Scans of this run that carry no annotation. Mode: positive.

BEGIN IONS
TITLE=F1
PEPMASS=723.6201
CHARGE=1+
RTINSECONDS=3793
439.3864 31
441.4224 32
599.6561 100
608.6202 21
625.6191 50
660.8000 22
663.4218 19
665.6467 32
667.5638 28
678.7029 27
691.6554 21
705.1482 31
705.8176 56
706.6031 54
END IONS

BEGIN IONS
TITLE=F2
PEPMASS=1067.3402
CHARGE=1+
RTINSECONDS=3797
671.7581 20
758.7993 37
811.8125 29
855.0441 20
915.7255 19
947.1368 25
954.3933 20
980.0283 25
983.4696 33
994.6787 19
1011.6715 100
1012.6611 29
1050.0300 72
1050.8311 26
END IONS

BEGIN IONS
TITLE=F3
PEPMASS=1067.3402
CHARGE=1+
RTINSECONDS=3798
757.9509 67
758.7539 55
809.5272 31
837.9503 47
947.7938 37
955.7821 44
1006.0844 27
1009.3629 44
1010.1635 54
1011.8020 100
1023.1501 26
1035.5548 28
1048.9709 60
1049.9711 81
END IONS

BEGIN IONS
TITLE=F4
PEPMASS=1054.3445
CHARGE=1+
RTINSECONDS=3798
281.1104 19
355.1341 25
430.4841 23
837.8982 20
977.3176 100
980.0012 22
989.8136 19
991.9846 21
994.3442 51
995.2377 31
996.9645 24
1018.0461 23
1036.0745 73
1036.9087 60
END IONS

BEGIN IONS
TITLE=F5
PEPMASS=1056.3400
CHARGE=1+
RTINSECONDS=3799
281.0742 24
431.3659 19
445.3852 38
651.6490 35
868.0034 16
925.9370 16
979.3893 100
996.0159 30
996.8187 37
997.9460 15
1025.0594 33
1037.9287 81
1038.8984 76
1039.5786 19
END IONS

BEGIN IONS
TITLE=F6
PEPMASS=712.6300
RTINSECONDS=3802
411.4337 16
413.4286 23
426.4225 100
431.4870 24
437.4309 18
459.4311 16
578.6321 25
579.6329 39
588.7405 26
597.6232 34
614.7322 15
667.5959 18
694.8002 59
695.7717 35
END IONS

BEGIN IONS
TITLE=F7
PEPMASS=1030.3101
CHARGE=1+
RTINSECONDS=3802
97.8767 6
190.1676 6
199.7759 6
223.0648 11
237.0779 100
238.0785 36
239.0745 42
264.2620 7
291.9908 6
317.0849 6
416.0877 6
625.3896 7
635.3652 5
929.9656 6
END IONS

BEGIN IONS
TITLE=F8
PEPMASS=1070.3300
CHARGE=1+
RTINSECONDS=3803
267.0719 41
281.0178 34
341.0536 55
355.0292 68
371.2227 78
429.1472 100
445.0878 82
503.1285 30
985.7812 18
1011.0085 15
1013.7448 17
1034.0759 18
1052.0175 27
1053.0889 32
END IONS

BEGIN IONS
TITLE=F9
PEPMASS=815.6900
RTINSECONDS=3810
184.0688 100
185.0262 11
186.0788 3
630.6167 7
796.8259 6
797.7628 16
END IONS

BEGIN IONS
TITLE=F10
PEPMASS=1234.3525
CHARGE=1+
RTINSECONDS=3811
341.1748 71
644.4782 65
773.9347 51
813.8564 50
844.7585 37
909.9220 41
1105.9198 37
1161.5609 39
1176.0901 82
1179.0221 55
1180.0129 42
1189.5656 45
1216.9966 100
1218.2385 44
END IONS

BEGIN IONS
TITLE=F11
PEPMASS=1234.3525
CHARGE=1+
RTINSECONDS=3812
355.0687 57
503.2720 47
659.4285 42
712.3432 55
752.7682 39
781.4576 40
898.7712 38
1093.8870 60
1106.7023 46
1174.1062 58
1178.9879 79
1185.4081 100
1199.5026 79
1216.1840 100
END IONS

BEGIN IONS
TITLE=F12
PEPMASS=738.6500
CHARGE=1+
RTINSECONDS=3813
378.2764 37
439.4069 41
592.7052 48
597.6067 37
605.7130 49
614.6412 99
623.6583 60
640.7417 39
647.5927 38
675.6703 79
693.5508 40
695.7195 37
720.6560 100
721.5945 56
END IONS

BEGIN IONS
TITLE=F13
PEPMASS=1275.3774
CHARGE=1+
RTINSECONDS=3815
638.2895 34
663.5654 36
789.6313 39
835.5466 40
872.8539 59
916.1139 49
950.4452 30
968.9607 100
1102.2136 55
1209.8833 38
1228.6381 55
1240.3066 37
1246.2925 40
1257.0482 36
END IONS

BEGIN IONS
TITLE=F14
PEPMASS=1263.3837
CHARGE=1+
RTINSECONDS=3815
281.1332 27
325.0377 25
343.2297 29
355.1374 59
415.1188 27
429.2609 100
431.2167 27
445.1827 26
503.1909 50
505.2433 27
1035.0110 26
1108.8811 32
1200.4753 31
1201.4491 54
END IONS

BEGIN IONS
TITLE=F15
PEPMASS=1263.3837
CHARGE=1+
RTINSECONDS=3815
281.1298 41
325.0023 21
341.0502 32
355.0179 81
356.1139 51
415.2588 20
429.0470 100
430.1916 67
445.1443 36
503.2039 53
504.0813 54
999.5364 24
1182.0436 17
1200.4376 41
END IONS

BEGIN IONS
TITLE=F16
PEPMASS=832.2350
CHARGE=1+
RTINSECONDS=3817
149.0442 37
167.0546 9
221.0835 43
225.0420 22
239.0939 21
281.0500 35
285.0085 30
299.0606 50
341.0165 16
344.9751 12
355.0685 100
359.0272 29
400.9832 10
415.0350 21
END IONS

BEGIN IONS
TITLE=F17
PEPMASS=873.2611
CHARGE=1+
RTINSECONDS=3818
599.5749 45
616.5875 18
687.7244 60
689.5791 16
731.7144 16
775.5021 12
812.7709 17
813.6337 100
814.6124 53
829.7212 17
830.7955 25
836.8710 20
854.9276 68
856.0636 24
END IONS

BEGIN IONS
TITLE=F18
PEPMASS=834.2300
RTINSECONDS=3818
267.0063 11
281.0699 26
282.0767 11
283.0802 11
355.1000 100
356.0859 60
357.1065 59
429.1223 10
430.1597 9
431.1112 9
503.1465 10
504.1510 11
505.1612 15
817.2446 5
END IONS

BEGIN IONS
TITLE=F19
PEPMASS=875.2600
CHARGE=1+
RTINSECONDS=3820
293.2600 4
463.3120 4
575.7395 6
601.5150 5
689.7603 6
733.7321 71
734.7246 62
752.7748 5
779.7758 4
830.7174 9
831.7634 100
832.7637 41
856.9396 6
857.7362 7
END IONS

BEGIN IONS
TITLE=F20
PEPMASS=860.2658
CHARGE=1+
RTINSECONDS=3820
355.0256 65
674.4629 63
675.6494 100
719.6969 24
772.6591 52
773.6556 52
800.6986 30
801.6847 60
803.2406 44
804.4263 62
815.5027 27
816.5699 26
841.8474 69
842.9214 43
END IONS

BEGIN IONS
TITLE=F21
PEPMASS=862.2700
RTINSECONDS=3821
208.0089 11
589.6951 15
590.6552 23
655.7596 20
677.7703 19
679.7253 20
775.0914 11
775.8169 24
800.9684 11
802.7446 77
803.7147 100
805.5117 11
843.9459 15
844.8544 43
END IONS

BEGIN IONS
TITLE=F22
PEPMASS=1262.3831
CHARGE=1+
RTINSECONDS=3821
281.0338 23
341.1296 35
355.0304 97
371.1304 11
377.2637 11
429.0462 100
445.1516 20
503.1419 67
1184.5361 19
1185.3094 29
1188.2561 15
1199.2220 28
1244.0496 52
1245.1638 13
END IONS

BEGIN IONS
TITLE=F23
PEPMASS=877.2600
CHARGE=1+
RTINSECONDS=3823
356.0360 23
445.1188 31
446.1627 13
549.7068 23
575.4992 19
631.4879 32
710.4026 15
735.6266 100
736.7928 77
747.8706 14
795.8231 18
817.7551 34
833.7467 52
859.6437 61
END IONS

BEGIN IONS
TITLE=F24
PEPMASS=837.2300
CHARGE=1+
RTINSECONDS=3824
146.9810 17
149.0442 18
221.0832 12
223.0798 10
299.0602 10
301.0574 12
355.0678 13
356.0685 16
357.0660 26
358.0659 20
652.5955 11
653.6010 100
654.6104 19
777.5923 33
END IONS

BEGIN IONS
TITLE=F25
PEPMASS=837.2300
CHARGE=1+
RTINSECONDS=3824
281.0735 14
282.0573 12
283.0530 20
355.1071 38
356.0909 49
357.0817 90
358.0900 57
359.0789 32
505.1494 12
506.1794 13
507.1523 11
777.6857 100
778.6892 56
837.2346 15
END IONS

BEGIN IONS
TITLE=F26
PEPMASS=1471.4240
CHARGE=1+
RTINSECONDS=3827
599.6245 48
623.6338 6
625.6608 4
651.7620 7
847.5757 8
849.4860 19
869.6808 3
873.4641 100
880.5286 7
896.6589 5
897.4698 6
898.7545 4
1342.3458 3
1454.8309 8
END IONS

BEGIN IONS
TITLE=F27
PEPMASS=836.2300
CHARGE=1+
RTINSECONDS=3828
149.0441 60
221.0831 46
223.0798 28
281.0500 28
283.0471 29
299.0607 37
301.0575 39
355.0681 56
356.0692 48
357.0660 100
358.0669 35
652.5969 93
653.6006 32
776.5889 32
END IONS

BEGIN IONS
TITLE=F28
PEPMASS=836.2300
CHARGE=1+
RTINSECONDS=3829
267.0825 11
281.0728 13
283.0710 21
355.1185 40
356.0575 53
357.0623 100
358.1213 35
359.0845 27
431.2085 16
505.1569 15
507.1898 20
651.6290 15
776.6348 72
777.6616 39
END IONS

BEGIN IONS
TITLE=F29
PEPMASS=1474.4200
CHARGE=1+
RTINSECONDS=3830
599.5796 35
600.4136 11
601.6000 19
602.4857 5
847.7107 5
857.5819 5
873.5280 100
874.6383 20
875.5710 83
876.5762 7
879.6969 5
897.6467 3
901.3365 5
921.1244 3
END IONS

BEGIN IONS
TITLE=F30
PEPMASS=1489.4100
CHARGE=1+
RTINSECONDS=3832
695.6664 26
754.6548 28
842.6134 23
867.6620 26
873.6776 100
1013.2065 9
1165.0577 59
1209.8138 57
1231.9087 31
END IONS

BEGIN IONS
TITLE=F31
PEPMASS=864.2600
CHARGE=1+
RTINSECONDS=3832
564.5720 9
575.6612 8
576.6799 12
589.7014 7
590.6387 9
679.4783 7
681.7905 29
801.8141 8
804.7224 24
805.7209 100
806.6002 7
818.8179 11
845.8794 11
846.8461 11
END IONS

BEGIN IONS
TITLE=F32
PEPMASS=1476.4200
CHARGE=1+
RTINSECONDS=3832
599.6038 26
600.7369 18
601.6457 25
602.6782 33
603.7087 7
848.6625 7
851.8717 6
873.6025 40
874.6056 62
875.5496 100
876.6650 91
877.6293 20
901.6339 10
903.8358 5
END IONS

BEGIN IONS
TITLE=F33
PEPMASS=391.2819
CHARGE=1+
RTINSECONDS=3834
71.0831 12
113.1039 30
148.9699 92
166.9805 23
261.1130 24
279.1273 100
373.3320 10
END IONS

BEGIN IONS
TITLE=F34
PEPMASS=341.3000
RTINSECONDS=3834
109.0602 21
111.0869 16
123.0270 23
137.1538 16
151.1619 10
249.2660 17
265.2426 9
267.2172 63
281.3004 37
285.2585 100
299.2229 17
323.3103 48
324.8727 37
326.0415 20
END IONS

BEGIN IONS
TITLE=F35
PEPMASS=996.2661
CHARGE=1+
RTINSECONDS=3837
148.0970 3
158.9015 3
223.0622 10
232.8009 3
237.0777 100
238.0785 25
265.1527 3
301.3249 3
341.1308 3
425.3513 3
498.5295 3
855.0622 3
907.1256 3
924.8063 3
END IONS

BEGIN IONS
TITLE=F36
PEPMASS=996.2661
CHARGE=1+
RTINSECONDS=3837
236.9724 100
237.9733 31
311.1080 14
312.1188 11
355.0267 16
356.1113 9
371.1051 11
372.0620 8
429.0077 10
430.0604 9
607.2989 7
835.7311 31
978.9735 15
979.9508 10
END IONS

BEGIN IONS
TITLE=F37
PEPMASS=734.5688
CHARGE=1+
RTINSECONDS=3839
184.0744 100
407.3615 21
409.3655 9
435.3935 21
437.4252 33
439.4290 3
461.5076 5
547.6650 3
573.6373 4
593.6084 3
601.5957 29
629.6359 39
699.7633 7
717.6997 49
END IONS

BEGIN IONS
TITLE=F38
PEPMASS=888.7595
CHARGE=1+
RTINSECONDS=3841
561.5586 12
563.5511 14
575.6309 18
587.5083 41
589.5261 68
591.5224 26
601.5342 45
615.5117 15
617.5454 13
829.6420 61
843.7452 100
853.8444 12
870.8538 19
871.7821 24
END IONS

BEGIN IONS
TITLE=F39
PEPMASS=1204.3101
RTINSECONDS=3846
267.0078 31
280.9987 42
299.0593 14
324.9727 17
341.0670 82
355.1750 100
371.1496 19
429.1047 51
445.0846 67
707.6259 13
816.5138 13
835.6556 13
1030.1643 33
1186.0114 57
END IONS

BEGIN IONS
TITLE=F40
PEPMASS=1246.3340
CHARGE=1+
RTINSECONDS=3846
295.2055 25
623.5140 29
721.9442 41
810.7917 38
836.0488 49
1028.6696 93
1075.9800 29
1143.2250 66
1147.1040 100
1192.3124 48
1203.7313 63
1215.1720 30
1215.9703 25
1230.1320 58
END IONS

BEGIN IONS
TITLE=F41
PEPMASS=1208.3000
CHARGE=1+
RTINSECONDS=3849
268.0836 38
326.9703 47
341.0862 51
343.1060 57
356.9246 68
372.1615 100
393.1770 36
431.1395 37
445.2066 55
447.2535 78
741.8630 45
810.8599 55
825.6312 35
1190.2261 96
END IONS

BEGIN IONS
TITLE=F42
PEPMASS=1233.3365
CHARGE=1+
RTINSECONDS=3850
430.0331 41
590.5406 38
594.4548 35
824.8074 45
867.0582 38
940.9287 40
950.9053 96
990.4762 54
1034.8501 43
1066.0574 39
1097.8174 34
1172.7474 41
1214.4910 46
1215.1427 100
END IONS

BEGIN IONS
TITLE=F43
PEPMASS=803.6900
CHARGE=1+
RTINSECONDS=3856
184.0372 100
185.0404 20
186.0418 5
547.5446 9
549.5701 6
575.6322 4
661.6708 3
662.7113 26
679.7531 3
759.6403 6
760.6721 8
784.8020 9
785.8063 26
END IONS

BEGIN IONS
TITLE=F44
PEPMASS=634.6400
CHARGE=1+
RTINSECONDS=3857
252.2673 12
253.2708 12
254.2745 3
264.2675 85
265.2708 100
266.2741 27
268.2988 8
282.2780 22
283.2812 25
284.2844 7
369.3906 4
615.6235 3
616.6324 9
634.6397 5
END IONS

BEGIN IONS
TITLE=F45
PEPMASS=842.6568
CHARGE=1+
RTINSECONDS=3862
184.0238 100
585.4758 12
586.5365 9
599.6127 4
655.6622 3
657.6609 29
701.7159 6
757.7052 9
782.7526 4
783.6781 7
784.7223 6
795.6787 3
823.8965 6
824.8453 17
END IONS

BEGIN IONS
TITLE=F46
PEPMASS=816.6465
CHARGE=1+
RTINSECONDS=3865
183.9972 100
184.9801 13
186.0570 2
561.4559 6
632.6667 5
676.6932 7
757.6858 2
758.5676 3
798.8544 5
799.7699 7
END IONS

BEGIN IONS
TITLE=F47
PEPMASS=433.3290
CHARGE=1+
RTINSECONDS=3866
99.0617 17
127.0655 57
141.0694 65
148.9470 20
210.9979 4
275.1046 92
289.0983 100
293.1317 30
307.1721 27
318.9638 4
320.9255 35
322.9033 24
415.3615 17
416.2357 6
END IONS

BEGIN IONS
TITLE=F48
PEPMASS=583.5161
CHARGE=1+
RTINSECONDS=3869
211.0230 14
267.2555 53
281.3087 15
285.1833 100
299.2201 13
327.2902 45
520.6011 32
523.4701 59
525.4286 23
538.6539 13
547.5234 13
548.4939 13
565.5150 90
566.5208 33
END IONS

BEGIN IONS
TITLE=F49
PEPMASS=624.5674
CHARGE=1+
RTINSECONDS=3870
221.0079 17
269.2555 22
283.2699 12
337.2831 23
543.5470 16
551.4131 12
561.5961 36
566.4067 13
568.4509 46
579.5738 27
589.5894 13
605.9796 16
606.6004 84
607.4957 100
END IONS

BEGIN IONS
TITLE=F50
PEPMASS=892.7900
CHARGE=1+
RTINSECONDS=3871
95.0852 3
124.9992 7
184.0722 100
317.2070 25
318.2105 4
609.4446 6
610.4487 3
611.4614 6
612.4630 3
635.4614 7
636.4624 3
637.4760 6
638.4804 3
END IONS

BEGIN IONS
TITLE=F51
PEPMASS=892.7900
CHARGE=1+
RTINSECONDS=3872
317.1942 8
355.0901 14
429.0945 28
547.5064 14
549.5577 32
573.5471 65
575.5702 67
577.5883 9
601.6183 9
611.5509 9
811.8392 9
829.8235 84
874.7709 15
892.7947 100
END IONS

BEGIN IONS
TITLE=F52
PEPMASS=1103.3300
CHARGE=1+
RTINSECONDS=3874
149.0444 3
163.0598 3
223.0622 6
225.0409 4
237.0777 100
238.0783 37
239.0745 23
240.0777 3
307.3595 2
311.0974 5
312.0944 3
313.0930 3
543.4772 2
1040.9875 2
END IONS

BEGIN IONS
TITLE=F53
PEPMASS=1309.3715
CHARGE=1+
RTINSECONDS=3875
355.1151 12
357.0802 9
429.6558 24
430.3301 17
775.8811 8
1088.1567 9
1180.3239 17
1206.3398 8
1219.9995 10
1238.9967 12
1260.1973 12
1261.4904 100
1291.9163 16
1292.9386 14
END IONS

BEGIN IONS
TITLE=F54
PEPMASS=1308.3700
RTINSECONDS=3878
280.9979 8
429.2563 6
462.2796 6
503.2309 23
743.8014 6
889.7772 8
988.8927 6
1108.3301 9
1194.0502 8
1233.9164 6
1259.3119 100
1273.6765 31
1290.0391 12
1291.0983 20
END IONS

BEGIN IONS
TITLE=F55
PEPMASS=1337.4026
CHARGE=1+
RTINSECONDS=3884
280.9807 32
341.9817 32
355.1288 24
356.0967 26
357.1273 22
429.1793 100
431.1379 53
446.0970 26
503.0932 82
504.1906 30
1203.0815 20
1245.3140 29
1275.5026 32
1285.0635 28
END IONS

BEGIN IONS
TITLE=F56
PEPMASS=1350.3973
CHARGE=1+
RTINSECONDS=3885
647.5176 17
759.5946 100
782.3206 10
867.9904 23
993.9402 12
1030.1469 19
1285.9391 58
1290.1532 47
1313.9468 20
1332.4742 37
1333.3314 12
END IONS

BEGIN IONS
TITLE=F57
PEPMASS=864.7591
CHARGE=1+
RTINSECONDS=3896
549.5628 15
551.5667 10
563.5424 30
565.6086 17
566.6048 9
577.5662 18
590.5822 26
591.5836 52
592.6444 14
593.5809 16
619.5981 12
681.6907 13
805.6733 100
847.8296 26
END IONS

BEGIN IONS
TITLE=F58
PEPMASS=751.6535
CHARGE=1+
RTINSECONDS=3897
364.2516 17
390.3296 12
391.3261 12
552.5998 6
608.6251 22
611.6547 10
627.7166 100
628.6177 7
649.5883 27
688.6602 7
695.6599 9
705.7062 7
706.5892 45
733.5699 36
END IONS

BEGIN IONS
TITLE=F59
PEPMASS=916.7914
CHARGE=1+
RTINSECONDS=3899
575.5272 58
589.5400 83
591.5375 41
601.5338 19
615.5671 39
617.5570 100
635.5330 17
637.5159 18
853.8248 31
857.6853 15
871.7185 81
881.7875 22
898.8563 25
899.8260 21
END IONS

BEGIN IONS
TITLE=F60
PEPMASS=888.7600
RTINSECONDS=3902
573.5412 16
575.5571 53
577.5645 5
587.5393 8
589.4974 100
591.5339 59
601.5570 26
615.5273 35
617.5680 76
829.6245 4
843.6779 23
853.7812 6
871.0292 9
871.7957 60
END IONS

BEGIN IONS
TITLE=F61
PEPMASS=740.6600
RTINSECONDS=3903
437.3848 16
439.4178 25
440.4413 26
441.4265 15
459.3547 46
597.5229 19
599.5428 79
607.5920 18
625.6442 38
681.5127 100
695.4294 46
697.4498 15
722.6685 32
723.6656 25
END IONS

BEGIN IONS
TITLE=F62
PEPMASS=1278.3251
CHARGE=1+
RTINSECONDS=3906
267.0323 25
281.0227 33
324.9984 21
340.9636 36
355.1405 100
356.1023 35
371.0453 43
429.0708 55
430.1336 52
445.0992 49
446.3658 32
504.0655 20
520.3228 24
1261.4075 27
END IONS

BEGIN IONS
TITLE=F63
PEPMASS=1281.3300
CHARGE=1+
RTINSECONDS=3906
341.0598 25
355.2178 100
356.1193 57
372.2225 79
430.1945 45
431.1982 25
445.0971 37
445.9948 35
503.3331 19
529.3363 29
1100.1968 22
1109.0486 19
1113.0260 23
1149.1825 19
END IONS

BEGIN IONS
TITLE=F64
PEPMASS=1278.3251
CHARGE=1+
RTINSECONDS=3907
266.9865 19
280.9502 45
324.9785 27
341.0909 84
355.1147 96
371.1456 100
428.9788 59
445.1873 58
503.1904 22
519.1560 40
799.3533 16
902.1381 18
1178.2532 24
1260.4501 54
END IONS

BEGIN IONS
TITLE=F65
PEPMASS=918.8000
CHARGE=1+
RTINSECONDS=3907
99.9154 3
100.1118 13
124.9991 9
140.0848 4
165.9590 4
184.0721 100
275.7204 4
317.2071 11
421.8718 4
635.4515 6
636.4646 9
637.4704 7
638.4832 10
END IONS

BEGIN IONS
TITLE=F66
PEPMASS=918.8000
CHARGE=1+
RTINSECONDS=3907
573.5146 16
575.5438 11
577.5308 8
591.5635 4
599.5363 13
601.6102 19
603.5711 4
616.5726 2
617.5153 3
837.8771 6
855.7961 100
856.8234 2
873.8984 4
900.8967 17
END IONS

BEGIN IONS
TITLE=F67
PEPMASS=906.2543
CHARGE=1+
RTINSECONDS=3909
149.0442 49
167.0547 12
221.0834 61
225.0419 40
239.0939 31
281.0500 35
285.0085 34
299.0606 47
341.0165 51
355.0685 100
359.0273 87
400.9833 13
415.0350 17
429.0871 29
END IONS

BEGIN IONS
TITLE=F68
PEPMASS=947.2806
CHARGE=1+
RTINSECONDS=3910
600.8856 19
618.6493 18
642.6409 18
664.9898 20
691.6863 20
785.9761 22
820.9785 28
865.8209 17
883.7958 100
884.8225 18
887.7668 38
889.9126 20
928.9823 96
929.7611 29
END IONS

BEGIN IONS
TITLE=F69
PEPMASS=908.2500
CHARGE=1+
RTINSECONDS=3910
149.0441 77
221.0831 81
225.0416 58
239.0935 46
281.0497 41
285.0082 42
299.0602 53
341.0160 56
355.0680 100
356.0687 44
357.0659 56
359.0266 91
360.0272 41
361.0243 47
END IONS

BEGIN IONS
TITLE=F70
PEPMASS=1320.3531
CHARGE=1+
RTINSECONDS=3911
521.3297 100
631.6750 66
632.8531 31
659.3354 84
682.3269 62
743.9264 52
796.4608 86
854.9684 41
879.7108 42
994.0863 79
1019.9598 61
1261.3322 44
1262.2637 33
1302.8763 33
END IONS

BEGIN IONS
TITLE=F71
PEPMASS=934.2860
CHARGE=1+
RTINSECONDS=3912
429.2433 53
577.6722 41
578.7098 34
603.6406 35
606.7310 36
614.7236 35
631.6274 48
632.5120 53
633.6317 40
651.6857 36
870.8755 100
889.2814 33
915.9331 100
917.0094 60
END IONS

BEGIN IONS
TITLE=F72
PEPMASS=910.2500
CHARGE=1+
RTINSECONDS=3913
149.0440 94
221.0832 79
225.0415 61
239.0932 43
299.0603 51
301.0569 47
341.0157 45
343.0139 60
355.0679 71
356.0684 66
357.0656 100
359.0278 67
360.0271 53
361.0238 98
END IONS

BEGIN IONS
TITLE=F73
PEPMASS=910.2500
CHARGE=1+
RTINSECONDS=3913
341.0273 19
342.0206 15
343.0223 26
355.0958 32
356.0903 31
357.0753 53
358.0742 20
359.0474 14
429.0828 41
430.1320 49
431.1181 100
432.1168 52
433.1040 44
893.2119 12
END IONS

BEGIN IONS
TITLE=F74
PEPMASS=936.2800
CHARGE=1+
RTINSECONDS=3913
306.0560 21
429.2851 32
618.6472 20
634.6808 36
653.6246 79
654.6525 24
655.6400 30
680.5883 26
683.3765 38
684.3108 28
876.0269 20
877.6469 24
917.7418 70
918.6345 100
END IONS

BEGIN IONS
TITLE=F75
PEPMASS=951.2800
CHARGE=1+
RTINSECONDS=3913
351.2581 30
430.0092 46
451.4322 32
577.6645 55
589.4525 24
651.4269 39
657.7225 25
734.7975 45
811.6106 33
829.2588 45
866.6498 69
891.4948 53
919.9993 58
933.7567 100
END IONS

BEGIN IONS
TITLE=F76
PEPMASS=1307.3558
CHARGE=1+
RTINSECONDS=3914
341.0784 100
355.7088 54
371.1340 79
429.3395 45
430.1259 49
710.8734 37
785.6178 57
786.8925 37
854.9529 42
926.8319 40
972.8074 43
1028.9972 69
1179.1066 62
1219.1714 62
END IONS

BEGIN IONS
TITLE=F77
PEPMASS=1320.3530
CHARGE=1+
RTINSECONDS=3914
596.1963 12
693.3752 22
750.6907 12
793.6560 15
921.1892 20
997.1981 25
1023.1992 13
1183.1432 13
1191.1290 10
1233.1688 11
1259.6705 17
1284.2227 20
1290.5773 11
1320.3616 100
END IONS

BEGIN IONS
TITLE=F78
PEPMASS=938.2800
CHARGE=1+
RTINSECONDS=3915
290.1003 19
306.0718 71
306.9551 25
639.4932 19
640.4574 25
653.6147 51
654.5287 27
655.6311 22
756.6143 23
836.8302 30
877.2935 23
878.4354 76
919.8126 100
920.8036 85
END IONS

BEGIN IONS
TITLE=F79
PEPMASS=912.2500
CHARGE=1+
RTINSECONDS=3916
343.0180 29
344.0356 21
345.0298 18
355.0948 19
356.0942 25
357.0815 57
358.0811 40
359.0516 32
429.1139 23
430.1419 39
431.1199 100
432.1278 87
433.1018 90
434.0935 33
END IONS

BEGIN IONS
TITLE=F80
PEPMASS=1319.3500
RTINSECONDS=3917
600.3416 94
672.9135 54
799.0002 59
838.0439 80
870.7772 61
903.8112 55
908.7277 51
1025.7660 54
1062.7959 64
1206.4698 54
1259.1628 52
1289.5139 60
1301.2039 100
1302.3491 63
END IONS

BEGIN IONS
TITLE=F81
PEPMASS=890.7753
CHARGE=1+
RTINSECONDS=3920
563.4935 24
575.5328 48
577.6035 31
589.5295 83
590.5407 22
591.5568 100
593.6476 19
603.5798 45
616.5378 17
617.5814 65
831.7662 42
845.8363 38
855.8964 16
873.7905 60
END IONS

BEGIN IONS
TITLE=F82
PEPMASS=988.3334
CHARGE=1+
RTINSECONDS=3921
715.5938 23
812.3395 38
838.8640 24
843.8600 20
870.8842 19
901.1371 33
929.3788 52
944.0205 27
955.0944 21
959.4500 19
961.0138 24
971.0326 100
971.9929 88
973.0253 31
END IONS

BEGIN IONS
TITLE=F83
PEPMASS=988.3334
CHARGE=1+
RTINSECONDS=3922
602.6625 19
628.5924 18
631.5720 13
825.8612 11
826.7852 14
885.8049 11
924.2935 12
925.1030 16
930.1144 26
943.0836 15
952.0554 14
956.6802 14
969.9293 100
970.9249 72
END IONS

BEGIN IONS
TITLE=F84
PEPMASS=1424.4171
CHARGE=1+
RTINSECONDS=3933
454.7624 15
791.9896 20
823.5874 29
849.4755 100
851.7411 39
875.4515 26
876.4938 16
877.5746 57
1065.8539 37
1181.6744 30
1350.4750 36
END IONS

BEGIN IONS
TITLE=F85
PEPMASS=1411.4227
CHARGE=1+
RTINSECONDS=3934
595.3936 38
835.7721 50
952.9763 45
1309.8080 11
1322.9376 49
1353.1890 28
1380.1936 13
1389.7621 100
1393.0846 64
END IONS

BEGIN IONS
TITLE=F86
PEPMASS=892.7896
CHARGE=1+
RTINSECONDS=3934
95.0853 3
124.9994 4
146.9805 2
184.0721 100
317.2033 2
611.4512 3
END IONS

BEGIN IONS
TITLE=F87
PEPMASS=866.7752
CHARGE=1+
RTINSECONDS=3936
146.9810 2
184.0722 100
207.9971 4
611.4688 4
END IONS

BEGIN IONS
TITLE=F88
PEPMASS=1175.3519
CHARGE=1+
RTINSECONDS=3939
149.0438 3
163.0598 7
221.0834 3
223.0622 8
225.0431 4
237.0780 100
238.0783 23
239.0746 13
311.0968 6
312.0961 2
313.0960 2
355.0677 2
END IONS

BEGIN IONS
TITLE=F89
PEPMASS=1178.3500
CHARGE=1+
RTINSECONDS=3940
149.0443 3
163.0595 7
223.0623 7
224.0650 2
225.0429 3
237.0779 100
238.0785 37
239.0746 35
240.0765 4
311.0969 5
313.0955 2
END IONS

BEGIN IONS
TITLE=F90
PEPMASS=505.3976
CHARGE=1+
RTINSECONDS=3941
221.0978 11
281.1003 48
282.0450 17
283.0072 57
417.1059 29
445.3943 24
446.8832 17
447.5078 14
460.4593 27
463.3776 12
469.6972 15
486.8256 19
487.5090 100
488.4356 20
END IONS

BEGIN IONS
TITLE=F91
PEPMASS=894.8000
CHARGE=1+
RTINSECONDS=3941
184.0723 100
293.2078 9
317.2071 39
318.2104 9
319.2227 9
549.4861 5
575.5002 9
577.5152 10
611.4614 26
612.4644 12
613.4766 9
637.4764 26
638.4793 15
639.4932 9
END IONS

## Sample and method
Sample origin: Mus musculus
Instrument: LTQ Orbitrap Velos
Method: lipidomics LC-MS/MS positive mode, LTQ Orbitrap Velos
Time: 1 days
Material: lung
Treatment: mock infection (PBS)
Data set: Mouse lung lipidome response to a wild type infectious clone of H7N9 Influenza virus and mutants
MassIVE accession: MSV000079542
